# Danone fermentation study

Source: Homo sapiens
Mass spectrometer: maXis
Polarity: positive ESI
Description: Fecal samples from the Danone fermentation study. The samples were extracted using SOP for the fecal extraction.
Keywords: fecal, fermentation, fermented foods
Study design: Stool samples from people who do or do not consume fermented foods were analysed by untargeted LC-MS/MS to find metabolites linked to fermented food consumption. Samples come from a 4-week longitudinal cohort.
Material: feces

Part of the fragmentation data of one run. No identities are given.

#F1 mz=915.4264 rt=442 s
601.3110|100
602.3134|29
912.6381|19
911.6127|14
790.0150|8
315.0962|7
545.2383|7
912.5807|6
565.9736|5
321.9306|5
259.0345|5
912.7009|5
200.9562|5
299.9167|4
337.0970|4

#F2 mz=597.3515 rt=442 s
315.0954|100
597.3561|58
499.2447|42
179.0681|39
259.0331|39
527.2310|33
545.2459|30
579.3300|29
505.2469|20
471.1698|17
115.0773|15
213.0266|15
234.9994|15
316.1041|14
124.9979|12
262.9931|12
546.2570|12
415.1100|11
200.9464|11
581.3276|11
594.3506|11
562.8192|11
595.4233|11
343.1197|10
528.2505|10
489.3701|10
214.8878|10
177.0241|9
251.0497|9
580.3394|9
595.3691|8
315.1761|8
347.1494|8
453.1727|8
489.1839|8
545.1744|8

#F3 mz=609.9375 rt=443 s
608.3674|100
608.3992|76
117.0881|56
607.4013|45
388.2277|28
404.9207|28
576.3372|28
139.0902|27
313.1909|26
575.8439|26
216.9237|25
575.3334|25
606.4268|25
538.7496|25
412.1377|24
445.0344|24
164.9283|23
267.1761|23
245.1830|22
215.1432|21
243.2077|21
371.2339|19
401.2884|19
177.1080|18
402.9258|18
597.8813|18
99.0814|17
517.2668|17
607.5820|17
95.0836|17
285.0663|17
503.2838|17
524.3385|17
463.7375|16

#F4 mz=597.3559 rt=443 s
597.3505|100
545.2424|42
315.0973|39
499.2398|28
595.3972|19
337.1006|19
311.2978|17
175.1324|15
214.9991|15
180.9872|15
527.2357|14
417.1652|13
527.1879|13
505.3506|12
595.3433|12
259.0301|12
329.0031|12
162.9738|11
189.1641|11
117.0858|10
544.8154|10
120.9866|9
319.0664|9
531.8215|9
215.0457|9
445.1974|9
594.3754|9
200.9523|9
443.1841|9
449.7547|9
271.1115|8
391.4796|8
472.9745|8
207.0009|8
294.9339|8
339.0932|8

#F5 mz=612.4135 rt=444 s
612.4163|100
601.4208|6
609.9311|5
608.8735|5
609.3792|5
81.0326|3
273.1838|3
610.3871|3
609.3419|2
337.0973|2
609.8823|2
117.0851|2
254.9037|2
186.1228|2
546.7902|2
145.1722|2
175.1300|2
565.3790|2
101.0950|2
575.8488|2
158.9667|1
546.9997|1
609.8398|1
270.9966|1
165.0726|1
355.0435|1
479.3044|1
609.4289|1

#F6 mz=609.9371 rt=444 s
608.3696|100
575.8362|21
117.0876|13
607.4247|13
175.1293|12
543.2875|12
164.9329|11
535.1927|11
503.3456|10
357.2786|8
257.1302|8
274.1726|8
607.3792|8
215.1458|8
600.8582|8
233.1799|7
605.1493|7
429.2701|7
607.9967|7

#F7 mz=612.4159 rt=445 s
612.4157|100
575.8466|4
117.0928|4
608.8734|3
609.3667|3
609.8881|3
610.4290|3
233.1735|3
609.4102|3
302.2057|3
337.1102|2
601.4250|2
447.2921|2
215.1460|2
336.9247|1
90.9759|1
186.1249|1
291.2164|1
576.0450|1
610.6616|1
466.4033|1
509.5365|1
544.3815|1
610.0129|1
164.9303|1
226.9532|1
273.1850|1
610.8358|1
244.1677|1
582.3928|1

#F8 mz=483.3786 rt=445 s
483.3793|100
481.3686|23
87.0449|10
481.3310|8
368.2220|5
337.1300|5
218.9126|5
125.0989|4
131.0260|4
481.2488|4
109.0989|4
293.2094|4
443.3145|4
481.4462|4
369.2465|4
463.2027|3
481.8273|3
141.0702|3
369.8444|3
359.2260|3
95.0458|3
263.0826|3
465.3739|3
176.0193|2

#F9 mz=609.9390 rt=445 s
608.3674|100
117.0916|54
607.3822|25
135.0981|17
447.2909|17
109.1057|15
389.2516|15
486.9952|14
594.4047|14
281.2167|13
176.1409|13
573.3618|13
243.1516|13
244.1687|12
215.1390|12
336.9262|12
339.2455|11
472.9288|11
124.9997|11
226.9470|11
312.2001|11
335.0475|11
583.8936|11
568.2961|10
569.3977|10

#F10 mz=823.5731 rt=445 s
823.5709|100
821.5775|18
821.5191|17
820.5173|14
819.5069|12
483.3836|9
275.0678|7
244.8577|7
140.0774|7
254.8940|6
557.2631|6
89.0576|6
341.0826|6
131.0868|6
226.9477|5
819.3484|5
245.1330|5
275.8836|5
622.1390|5
261.0356|5
562.9468|5
417.0381|5
419.2245|5
298.0027|4
342.1703|4
423.2416|4
653.4058|4
792.4697|4
252.9105|4
751.4423|4
202.9891|4
304.9105|4
533.3102|4
739.0501|4
789.3053|4
365.1433|4

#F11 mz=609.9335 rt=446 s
608.3689|100
607.4175|16
200.9547|15
601.4222|14
607.4557|14
215.1477|14
575.8416|13
140.0647|13
226.9490|13
175.1295|11
575.3381|11
233.1744|11
606.8629|11
357.2362|10
414.0176|10
607.3530|10
186.1314|9
336.9286|9
337.1056|9
244.1645|8
81.0311|8
309.1889|8
469.2824|8
313.2281|8
90.9771|7
119.0941|7
577.3844|7

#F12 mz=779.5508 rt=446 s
779.5513|100
775.4663|12
776.4736|11
775.5571|7
294.3646|6
777.4441|5
337.1097|4
323.1480|4
716.9200|4
643.4059|4
745.4723|4
131.0707|4
437.1960|4
485.2809|4
776.5666|4
376.9654|3
759.1362|3
777.4910|3
186.0637|3
685.7449|3
751.4510|3
770.9415|3
738.0164|3
302.0839|3
412.1482|3
571.5489|3
775.5187|3
579.8965|3
291.1653|3
313.2300|3
663.7805|3
680.3595|3
777.6022|3
240.9683|3
375.1635|3
598.4091|3
